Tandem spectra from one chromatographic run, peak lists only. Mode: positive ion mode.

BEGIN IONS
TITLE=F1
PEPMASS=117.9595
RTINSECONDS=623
58.0653 100
59.0731 61
76.9333 3
END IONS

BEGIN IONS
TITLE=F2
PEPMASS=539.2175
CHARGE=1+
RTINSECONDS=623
270.1145 100
201.0556 62
135.0447 27
96.0443 10
173.0612 7
270.1419 7
157.0278 4
END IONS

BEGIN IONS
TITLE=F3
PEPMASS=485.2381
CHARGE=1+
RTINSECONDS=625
209.1188 100
237.1139 53
181.0507 10
219.1030 9
175.0607 9
97.0573 6
END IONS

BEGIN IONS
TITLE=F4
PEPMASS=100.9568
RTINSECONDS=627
59.0602 100
60.0442 27
58.0285 8
56.0573 4
END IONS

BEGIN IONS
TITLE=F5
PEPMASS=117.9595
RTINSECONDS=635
58.0649 100
59.0727 64
95.0489 3
END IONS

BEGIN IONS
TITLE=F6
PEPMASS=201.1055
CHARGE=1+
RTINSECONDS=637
57.0697 100
55.9342 55
113.9635 35
90.9474 22
72.9369 19
56.9347 17
59.9900 14
131.9739 9
128.9506 8
114.9479 6
END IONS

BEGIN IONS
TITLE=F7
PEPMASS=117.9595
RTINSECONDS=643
58.0649 100
59.0727 60
76.9327 3
95.0489 2
END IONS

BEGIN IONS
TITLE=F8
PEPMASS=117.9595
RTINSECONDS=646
58.0649 100
59.0727 62
95.0489 2
76.9327 2
END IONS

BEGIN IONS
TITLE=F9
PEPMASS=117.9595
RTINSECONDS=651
58.0649 100
59.0727 62
76.9327 2
END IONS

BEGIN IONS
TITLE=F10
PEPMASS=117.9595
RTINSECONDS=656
58.0649 100
59.0727 60
76.9328 3
END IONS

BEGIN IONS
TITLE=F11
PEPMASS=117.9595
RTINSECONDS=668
58.0649 100
59.0727 61
76.9327 2
END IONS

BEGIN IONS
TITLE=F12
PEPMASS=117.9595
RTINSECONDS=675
58.0649 100
59.0728 62
76.9327 3
95.0488 3
END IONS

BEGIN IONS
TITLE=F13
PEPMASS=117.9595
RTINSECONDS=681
58.0649 100
59.0727 65
76.9327 3
END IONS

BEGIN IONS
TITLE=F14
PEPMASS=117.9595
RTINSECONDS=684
58.0650 100
59.0728 59
76.9327 3
95.0491 3
END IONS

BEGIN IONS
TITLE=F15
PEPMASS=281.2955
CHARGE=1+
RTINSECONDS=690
281.2958 100
81.0697 11
210.1281 8
97.0763 6
57.0698 6
95.0856 6
END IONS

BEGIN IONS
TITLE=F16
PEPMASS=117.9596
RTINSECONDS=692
58.0650 100
59.0728 63
76.9328 2
95.0491 2
END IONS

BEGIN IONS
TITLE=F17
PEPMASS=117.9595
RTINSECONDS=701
58.0649 100
59.0727 65
95.0490 3
76.9326 2
END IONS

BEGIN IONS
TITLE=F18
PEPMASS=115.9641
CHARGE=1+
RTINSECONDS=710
58.0649 100
59.0728 63
76.9327 3
END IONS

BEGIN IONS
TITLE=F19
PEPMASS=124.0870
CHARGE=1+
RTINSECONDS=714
124.0875 100
83.0608 25
64.9275 6
86.0035 6
END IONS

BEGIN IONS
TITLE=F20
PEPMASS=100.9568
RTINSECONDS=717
59.0602 100
60.0442 27
58.0286 3
59.0320 2
END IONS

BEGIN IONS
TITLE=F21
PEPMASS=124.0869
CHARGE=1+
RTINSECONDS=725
124.0869 100
83.0603 31
80.0496 8
92.0697 5
96.0443 5
END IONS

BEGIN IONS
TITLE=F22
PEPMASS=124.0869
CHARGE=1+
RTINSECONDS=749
124.0875 100
83.0606 28
96.0445 8
82.0735 5
107.0608 5
END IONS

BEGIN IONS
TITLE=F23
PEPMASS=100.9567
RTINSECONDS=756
59.0602 100
60.0442 23
59.9299 3
58.0283 2
END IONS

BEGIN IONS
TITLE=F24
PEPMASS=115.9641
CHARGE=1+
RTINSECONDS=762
58.0649 100
59.0727 62
76.9327 3
95.0488 3
END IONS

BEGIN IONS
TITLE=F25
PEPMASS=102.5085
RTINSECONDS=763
56.9646 100
58.0649 5
74.0961 3
79.0176 3
70.0122 3
END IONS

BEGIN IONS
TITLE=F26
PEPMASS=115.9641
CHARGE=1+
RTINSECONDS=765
58.0650 100
59.0728 64
76.9328 3
95.0490 3
END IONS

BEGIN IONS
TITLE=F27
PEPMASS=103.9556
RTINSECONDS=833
62.9288 100
60.0806 51
58.0649 39
60.9575 8
END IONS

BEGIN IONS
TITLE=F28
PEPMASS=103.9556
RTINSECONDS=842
62.9288 100
60.0805 56
58.0649 45
56.0492 7
END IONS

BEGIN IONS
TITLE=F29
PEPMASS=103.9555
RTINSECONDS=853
62.9289 100
60.0806 49
58.0650 35
END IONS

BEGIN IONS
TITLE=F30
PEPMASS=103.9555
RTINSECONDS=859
62.9289 100
60.0806 45
58.0650 35
71.9954 4
END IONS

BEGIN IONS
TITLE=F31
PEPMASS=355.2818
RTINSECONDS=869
355.2844 100
214.8746 18
308.9029 16
135.0450 10
290.8916 7
115.9647 5
242.8701 5
222.7760 4
271.2703 4
346.8817 4
END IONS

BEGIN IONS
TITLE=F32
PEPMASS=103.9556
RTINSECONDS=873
62.9288 100
60.0806 66
58.0649 34
60.0442 6
END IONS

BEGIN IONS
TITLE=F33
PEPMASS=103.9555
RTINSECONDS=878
62.9287 100
60.0805 79
58.0648 40
99.0861 5
END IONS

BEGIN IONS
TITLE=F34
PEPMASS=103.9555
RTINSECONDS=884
62.9288 100
60.0806 79
58.0649 40
56.0492 7
END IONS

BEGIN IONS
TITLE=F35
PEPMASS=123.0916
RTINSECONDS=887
123.0914 100
82.0649 32
81.0696 7
55.0540 6
79.0540 6
80.0574 6
67.0414 5
67.0541 4
80.0492 3
65.0383 3
END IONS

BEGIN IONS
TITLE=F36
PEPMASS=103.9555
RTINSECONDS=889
62.9287 100
60.0804 71
58.0649 36
56.0494 7
END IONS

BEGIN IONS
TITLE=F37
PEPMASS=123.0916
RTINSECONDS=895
123.0922 100
82.0654 30
55.0544 7
80.0578 7
67.0418 5
81.0702 5
79.0544 5
67.0545 4
80.0498 3
65.0388 2
END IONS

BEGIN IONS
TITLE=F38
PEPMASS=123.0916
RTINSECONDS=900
123.0922 100
82.0654 32
55.0544 7
80.0578 6
81.0702 6
67.0419 5
79.0545 5
67.0544 5
80.0497 4
108.0685 3
END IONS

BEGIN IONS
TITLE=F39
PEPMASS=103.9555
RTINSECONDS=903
62.9292 100
60.0810 74
58.0653 39
56.0498 4
END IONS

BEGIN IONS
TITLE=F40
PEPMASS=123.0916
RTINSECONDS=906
123.0921 100
82.0653 32
81.0701 7
79.0544 5
55.0544 5
67.0418 5
80.0577 5
67.0544 4
80.0496 3
108.0686 3
END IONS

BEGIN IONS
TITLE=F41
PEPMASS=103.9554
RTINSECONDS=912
62.9288 100
60.0805 83
58.0649 43
56.0492 7
END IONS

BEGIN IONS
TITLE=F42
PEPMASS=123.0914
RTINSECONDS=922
123.0915 100
82.0649 31
81.0697 6
55.0541 6
79.0540 6
80.0574 5
67.0540 4
67.0414 4
80.0492 3
108.0680 2
END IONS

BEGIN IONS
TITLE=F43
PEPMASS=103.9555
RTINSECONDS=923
60.0806 100
62.9289 84
58.0650 39
66.9926 3
END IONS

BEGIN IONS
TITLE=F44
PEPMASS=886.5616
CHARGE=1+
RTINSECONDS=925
547.2347 100
607.2555 94
503.2449 56
579.2611 42
549.2501 30
501.2288 18
548.2412 14
534.2266 11
521.2512 10
475.2136 8
END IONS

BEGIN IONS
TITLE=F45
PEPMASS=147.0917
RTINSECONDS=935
64.9270 100
105.9536 13
147.0917 11
123.9642 6
79.0540 3
END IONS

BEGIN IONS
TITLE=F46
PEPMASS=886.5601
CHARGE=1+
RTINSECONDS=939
547.2377 100
607.2598 91
503.2476 53
579.2645 42
549.2540 25
501.2322 16
548.2450 14
521.2562 10
534.2310 9
475.2180 9
END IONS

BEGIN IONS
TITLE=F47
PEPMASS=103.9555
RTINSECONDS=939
60.0806 100
62.9288 90
58.0649 36
56.0493 6
END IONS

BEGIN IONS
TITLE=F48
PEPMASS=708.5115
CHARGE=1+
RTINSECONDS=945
495.2739 100
551.3376 39
439.2108 24
607.4011 6
383.1483 6
495.1888 3
495.1490 3
END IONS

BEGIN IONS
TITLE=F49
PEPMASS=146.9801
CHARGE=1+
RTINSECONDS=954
64.9269 100
105.9534 14
123.9640 7
79.0539 4
END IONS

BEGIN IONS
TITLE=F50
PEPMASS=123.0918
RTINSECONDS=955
123.0914 100
82.0649 32
55.0541 6
80.0573 5
67.0414 5
79.0539 4
81.0696 4
108.0679 3
67.0540 3
80.0491 2
END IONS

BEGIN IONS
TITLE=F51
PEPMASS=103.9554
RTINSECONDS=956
60.0810 100
62.9292 96
58.0653 27
59.0732 10
END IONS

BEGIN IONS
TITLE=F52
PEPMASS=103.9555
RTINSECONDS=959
60.0806 100
62.9288 80
58.0649 29
59.0727 5
END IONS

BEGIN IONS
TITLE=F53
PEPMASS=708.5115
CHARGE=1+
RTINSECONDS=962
495.2737 100
551.3375 42
439.2105 27
607.4000 7
383.1480 4
495.1887 3
495.1516 2
89.0608 2
END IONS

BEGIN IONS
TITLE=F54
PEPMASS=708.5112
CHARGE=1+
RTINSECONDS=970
495.2735 100
551.3373 38
439.2107 23
607.4005 7
383.1475 4
495.1880 3
495.1471 2
END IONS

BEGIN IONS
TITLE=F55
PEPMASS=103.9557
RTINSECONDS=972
60.0806 100
62.9288 79
58.0650 22
85.0191 5
END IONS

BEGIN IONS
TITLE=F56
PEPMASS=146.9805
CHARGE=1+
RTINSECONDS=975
64.9271 100
123.9643 11
105.9537 8
79.0540 4
END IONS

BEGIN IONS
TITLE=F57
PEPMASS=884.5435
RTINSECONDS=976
545.2186 100
547.2346 55
605.2403 50
533.2186 46
606.2480 31
473.1977 22
474.2060 18
517.2234 13
613.4813 11
574.2219 9
END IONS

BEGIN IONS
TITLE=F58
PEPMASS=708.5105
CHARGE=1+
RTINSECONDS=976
496.2777 100
495.2738 48
552.3413 47
440.2145 22
439.2111 17
551.3390 11
608.4029 8
384.1490 4
496.1896 3
383.1465 3
END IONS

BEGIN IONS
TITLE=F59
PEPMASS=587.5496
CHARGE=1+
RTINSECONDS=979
587.5522 100
475.3200 43
419.2560 13
474.3153 13
89.0600 12
531.3856 5
133.0865 5
418.2567 5
END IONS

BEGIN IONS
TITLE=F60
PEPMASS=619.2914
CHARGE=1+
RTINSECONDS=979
619.2930 100
559.2693 27
591.2640 9
560.2758 6
487.2435 5
473.2386 5
341.2816 5
414.8248 5
300.2940 4
END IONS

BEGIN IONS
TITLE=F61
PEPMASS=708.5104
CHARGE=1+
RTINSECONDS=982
495.2736 100
551.3374 41
439.2109 25
607.4013 6
383.1475 5
495.1880 3
495.1487 2
89.0607 2
END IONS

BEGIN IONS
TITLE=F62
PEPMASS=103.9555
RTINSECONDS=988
60.0806 100
62.9288 56
58.0650 26
59.0727 9
END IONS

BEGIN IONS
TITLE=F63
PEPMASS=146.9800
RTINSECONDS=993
64.9270 100
105.9535 13
123.9641 6
79.0539 4
END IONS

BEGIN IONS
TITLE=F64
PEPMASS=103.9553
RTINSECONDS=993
60.0805 100
62.9288 64
58.0649 19
102.0059 4
END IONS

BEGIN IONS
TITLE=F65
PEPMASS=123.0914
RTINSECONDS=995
123.0922 100
82.0654 33
67.0418 5
80.0578 5
55.0544 5
79.0544 4
67.0544 2
80.0496 2
65.0388 2
81.0701 2
END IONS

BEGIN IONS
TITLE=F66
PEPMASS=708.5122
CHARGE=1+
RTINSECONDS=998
495.2737 100
551.3375 39
439.2106 26
607.4006 7
89.0607 5
383.1468 4
495.1888 3
495.1477 3
133.0877 2
END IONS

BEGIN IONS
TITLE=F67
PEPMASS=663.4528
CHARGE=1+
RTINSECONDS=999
495.2656 100
439.2036 50
383.1409 12
551.3275 12
327.0773 3
END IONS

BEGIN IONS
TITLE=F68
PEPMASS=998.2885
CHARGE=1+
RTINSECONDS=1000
285.0101 100
355.0697 99
359.0283 93
299.0621 73
341.0181 38
149.0446 35
281.0514 34
268.9784 32
225.0431 26
223.0639 20
END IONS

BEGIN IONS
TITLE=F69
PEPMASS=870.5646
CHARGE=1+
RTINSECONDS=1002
592.2673 100
531.2380 79
533.2540 70
519.2382 67
459.2170 57
591.2593 42
460.2250 26
492.2509 19
520.2457 15
560.2405 11
END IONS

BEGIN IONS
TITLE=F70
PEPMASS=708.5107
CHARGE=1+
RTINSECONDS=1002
495.2740 100
551.3382 39
439.2110 24
607.4006 7
383.1470 5
495.1890 3
495.1476 2
89.0608 2
END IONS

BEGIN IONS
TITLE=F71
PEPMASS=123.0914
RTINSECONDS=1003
123.0914 100
82.0649 29
80.0573 7
67.0414 5
79.0540 5
55.0541 4
81.0696 3
67.0540 3
80.0491 2
108.0764 2
END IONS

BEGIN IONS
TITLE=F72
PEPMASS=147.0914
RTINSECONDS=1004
64.9274 100
105.9543 13
147.0925 12
123.9650 6
79.0545 3
END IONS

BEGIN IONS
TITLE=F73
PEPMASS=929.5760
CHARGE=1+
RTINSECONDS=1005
545.2192 100
605.2407 39
573.2145 36
517.2241 31
518.2271 26
529.2239 17
563.2301 17
564.2333 16
499.2133 15
535.2346 15
END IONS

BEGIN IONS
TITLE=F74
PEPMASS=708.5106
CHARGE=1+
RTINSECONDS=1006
495.2739 100
551.3380 39
439.2110 25
607.4011 6
383.1477 4
495.1879 3
89.0608 3
495.1487 2
133.0877 2
END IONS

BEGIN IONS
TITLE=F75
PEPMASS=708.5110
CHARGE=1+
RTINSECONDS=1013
496.2805 100
495.2774 46
552.3447 45
440.2171 21
439.2138 14
551.3414 13
608.4073 9
496.1934 5
383.1508 4
384.1538 4
END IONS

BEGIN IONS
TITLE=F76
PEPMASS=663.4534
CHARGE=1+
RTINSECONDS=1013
495.2651 100
439.2028 50
383.1399 13
551.3271 12
663.4628 3
327.0764 3
END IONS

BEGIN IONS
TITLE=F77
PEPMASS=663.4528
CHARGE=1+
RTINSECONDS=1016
495.2662 100
439.2039 54
383.1414 15
551.3281 13
327.0776 3
END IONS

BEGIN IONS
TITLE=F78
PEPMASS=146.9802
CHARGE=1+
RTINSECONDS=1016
64.9270 100
123.9641 11
105.9536 8
79.0540 4
END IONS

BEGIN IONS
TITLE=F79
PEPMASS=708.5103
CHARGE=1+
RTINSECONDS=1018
495.2738 100
551.3375 38
439.2110 25
607.4002 6
383.1474 4
495.1881 3
495.1493 3
END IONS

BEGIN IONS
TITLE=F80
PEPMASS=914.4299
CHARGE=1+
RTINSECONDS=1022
119.0853 100
226.9872 16
341.1302 15
263.0833 15
539.1755 12
223.0521 9
869.3743 9
395.2380 8
555.1690 8
673.2460 7
END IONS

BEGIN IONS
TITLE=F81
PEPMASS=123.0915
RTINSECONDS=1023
123.0914 100
82.0648 32
80.0573 8
67.0414 5
79.0539 5
55.0540 5
81.0696 3
108.0760 3
67.0540 2
65.0384 2
END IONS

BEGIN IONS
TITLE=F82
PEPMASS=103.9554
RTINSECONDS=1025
60.0806 100
62.9289 28
58.0650 20
59.0728 6
END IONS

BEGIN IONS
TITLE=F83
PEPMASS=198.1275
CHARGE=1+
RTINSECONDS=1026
198.1290 100
55.0544 12
110.0605 11
96.0447 10
182.0971 8
183.1053 7
138.0918 7
93.0703 6
86.0603 5
81.0700 5
END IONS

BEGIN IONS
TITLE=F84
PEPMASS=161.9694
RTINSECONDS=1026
146.0962 100
147.1040 94
73.0283 58
147.0874 47
127.0185 33
132.0809 29
END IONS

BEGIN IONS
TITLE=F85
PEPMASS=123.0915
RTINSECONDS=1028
123.0913 100
82.0648 30
80.0572 8
67.0414 5
79.0539 5
55.0540 4
81.0695 3
108.0760 3
80.0491 3
67.0539 2
END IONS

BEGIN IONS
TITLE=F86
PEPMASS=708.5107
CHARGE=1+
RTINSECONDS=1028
495.2737 100
551.3375 40
439.2107 27
607.4012 7
383.1466 5
495.1885 3
495.1478 2
END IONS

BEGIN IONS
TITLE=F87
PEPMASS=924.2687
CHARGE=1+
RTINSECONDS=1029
285.0099 100
355.0696 96
359.0280 88
299.0620 66
341.0178 36
281.0516 31
149.0447 29
268.9786 26
223.0640 22
225.0430 22
END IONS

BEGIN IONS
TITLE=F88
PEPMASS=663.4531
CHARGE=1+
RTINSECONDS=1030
495.2664 100
439.2039 48
383.1415 13
551.3286 12
327.0786 4
END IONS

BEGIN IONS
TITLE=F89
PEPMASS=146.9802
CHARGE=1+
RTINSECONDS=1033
64.9270 100
123.9641 11
105.9535 8
79.0539 4
END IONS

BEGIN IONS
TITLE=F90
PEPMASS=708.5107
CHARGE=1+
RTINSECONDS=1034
495.2739 100
551.3378 39
439.2112 24
607.4013 7
383.1476 4
495.1884 4
495.1487 3
END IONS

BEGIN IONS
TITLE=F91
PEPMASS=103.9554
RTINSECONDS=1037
60.0806 100
62.9288 30
58.0650 23
END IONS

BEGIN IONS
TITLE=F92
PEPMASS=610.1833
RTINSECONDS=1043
310.3102 100
282.2792 96
355.0697 32
285.0097 30
281.2953 26
299.3058 26
309.3263 25
327.3366 23
221.0842 16
299.0614 13
END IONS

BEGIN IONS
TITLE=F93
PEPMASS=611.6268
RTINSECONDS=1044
311.3145 100
282.2800 93
283.2833 89
310.3119 88
281.2959 30
328.3406 25
299.3065 23
300.3095 23
309.3268 21
327.3372 20
END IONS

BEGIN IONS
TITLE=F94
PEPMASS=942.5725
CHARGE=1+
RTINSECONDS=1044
592.2718 100
608.2672 83
531.2427 71
519.2421 59
579.2296 44
533.2568 38
591.2639 38
459.2213 30
607.2598 28
547.2378 24
END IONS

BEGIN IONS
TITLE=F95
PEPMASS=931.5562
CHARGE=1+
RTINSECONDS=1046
607.2553 100
547.2348 83
593.2429 58
625.2659 54
565.2448 47
597.2708 41
575.2305 38
537.2510 36
519.2398 25
579.2619 24
END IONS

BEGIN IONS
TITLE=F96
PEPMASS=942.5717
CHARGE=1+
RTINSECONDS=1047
592.2681 100
608.2636 71
531.2392 63
519.2388 54
579.2265 40
591.2601 38
533.2534 37
459.2186 29
547.2349 25
607.2552 25
END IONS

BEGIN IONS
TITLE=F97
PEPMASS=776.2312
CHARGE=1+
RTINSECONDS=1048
355.0702 100
285.0106 86
359.0287 79
299.0624 71
223.0641 40
281.0517 33
341.0184 28
149.0447 27
268.9792 24
91.0572 22
END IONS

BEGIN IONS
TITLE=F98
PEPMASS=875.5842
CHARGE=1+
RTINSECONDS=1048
596.2825 100
595.2789 94
536.2624 56
597.2864 53
535.2599 48
594.2750 36
534.2563 25
537.2657 24
593.2742 9
462.2299 6
END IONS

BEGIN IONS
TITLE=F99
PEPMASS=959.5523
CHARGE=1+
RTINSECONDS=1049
547.2351 100
607.2563 73
593.2424 31
575.2300 23
653.2621 20
565.2452 16
519.2391 15
621.2360 10
531.2392 10
546.2291 9
END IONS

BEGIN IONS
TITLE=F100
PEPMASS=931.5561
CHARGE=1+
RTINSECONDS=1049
592.2672 100
531.2379 64
519.2384 57
533.2529 39
594.1672 38
591.2573 37
520.2459 22
459.2167 19
492.2508 18
870.5633 17
END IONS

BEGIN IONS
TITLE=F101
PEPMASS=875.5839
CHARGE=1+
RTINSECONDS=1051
596.2819 100
595.2784 87
535.2596 43
536.2613 42
597.2858 40
594.2754 34
534.2578 24
537.2645 19
593.2668 7
463.2353 5
END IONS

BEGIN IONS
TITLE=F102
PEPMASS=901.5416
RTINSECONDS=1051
591.2562 100
623.2830 94
531.2375 81
592.2684 79
563.2570 72
595.2560 52
519.2394 51
608.2629 36
607.2523 36
535.2346 30
END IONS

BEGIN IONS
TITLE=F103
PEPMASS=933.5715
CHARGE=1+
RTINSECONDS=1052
593.2715 100
592.2664 82
532.2435 65
520.2434 60
595.1743 40
531.2408 39
534.2576 38
519.2405 36
533.2545 31
460.2246 29
END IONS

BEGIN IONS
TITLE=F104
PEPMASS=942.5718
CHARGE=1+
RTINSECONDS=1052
592.2685 100
608.2639 75
531.2398 67
519.2388 55
579.2264 45
591.2600 41
533.2540 41
459.2189 30
607.2554 25
547.2349 24
END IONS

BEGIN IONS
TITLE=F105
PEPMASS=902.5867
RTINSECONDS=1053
592.2632 100
624.2847 71
623.2803 61
591.2546 57
532.2425 57
593.2709 53
564.2600 50
520.2434 45
596.2591 44
608.2596 37
END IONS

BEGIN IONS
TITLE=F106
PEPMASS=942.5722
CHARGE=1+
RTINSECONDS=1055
592.2682 100
608.2637 74
531.2393 62
519.2385 54
533.2530 39
579.2261 39
591.2598 35
459.2186 28
607.2556 25
547.2344 23
END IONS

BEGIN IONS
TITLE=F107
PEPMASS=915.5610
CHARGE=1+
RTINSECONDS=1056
531.2431 100
591.2649 88
577.2491 53
549.2542 38
609.2758 33
637.2701 32
608.2675 23
592.2727 14
503.2476 13
533.2584 11
END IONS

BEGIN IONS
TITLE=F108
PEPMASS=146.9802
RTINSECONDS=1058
64.9270 100
105.9536 13
123.9642 6
79.0540 5
END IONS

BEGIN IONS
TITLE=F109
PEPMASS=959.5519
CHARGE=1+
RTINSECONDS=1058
547.2352 100
607.2562 75
593.2412 51
653.2625 25
575.2297 24
565.2454 21
621.2349 20
531.2400 16
519.2382 15
681.2579 12
END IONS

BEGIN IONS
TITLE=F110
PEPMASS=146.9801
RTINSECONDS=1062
64.9270 100
105.9536 12
123.9642 6
79.0540 4
END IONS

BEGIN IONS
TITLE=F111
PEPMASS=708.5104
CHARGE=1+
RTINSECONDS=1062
495.2735 100
551.3373 38
439.2104 24
607.3999 6
383.1474 6
495.1891 3
495.1474 2
END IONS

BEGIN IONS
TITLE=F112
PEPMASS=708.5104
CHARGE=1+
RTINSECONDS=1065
495.2738 100
551.3375 39
439.2107 26
607.4006 8
383.1474 5
495.1887 3
495.1475 2
END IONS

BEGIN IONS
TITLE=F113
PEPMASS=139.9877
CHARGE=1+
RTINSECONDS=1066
59.9300 100
118.9672 22
55.0541 19
100.9565 7
83.0851 4
57.0696 3
116.9714 2
100.1119 2
END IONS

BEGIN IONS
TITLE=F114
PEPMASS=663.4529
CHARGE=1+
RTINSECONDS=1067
495.2646 100
439.2023 47
383.1401 14
551.3263 13
327.0764 4
END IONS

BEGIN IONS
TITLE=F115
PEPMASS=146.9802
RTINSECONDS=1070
64.9270 100
105.9535 13
123.9641 7
79.0539 4
END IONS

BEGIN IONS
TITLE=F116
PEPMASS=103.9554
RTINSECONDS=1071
60.0806 100
62.9288 28
58.0649 17
63.9373 5
END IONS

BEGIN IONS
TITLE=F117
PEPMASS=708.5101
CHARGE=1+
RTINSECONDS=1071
496.2771 100
495.2733 50
552.3406 45
440.2140 21
439.2104 15
551.3372 13
608.4041 10
384.1503 3
383.1469 3
496.1879 2
END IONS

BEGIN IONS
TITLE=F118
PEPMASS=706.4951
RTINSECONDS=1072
495.2739 100
551.3378 36
439.2110 27
607.4012 6
383.1475 5
495.1882 3
495.1490 2
END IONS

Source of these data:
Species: Piper
Acquired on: Orbitrap ID-X
Preparation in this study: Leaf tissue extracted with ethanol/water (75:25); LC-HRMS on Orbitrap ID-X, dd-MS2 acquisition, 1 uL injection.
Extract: ethanol/water 75:25
Material: leaf
Method: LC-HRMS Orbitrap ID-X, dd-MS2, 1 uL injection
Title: Piper Plants LC-HRMS Screening
MassIVE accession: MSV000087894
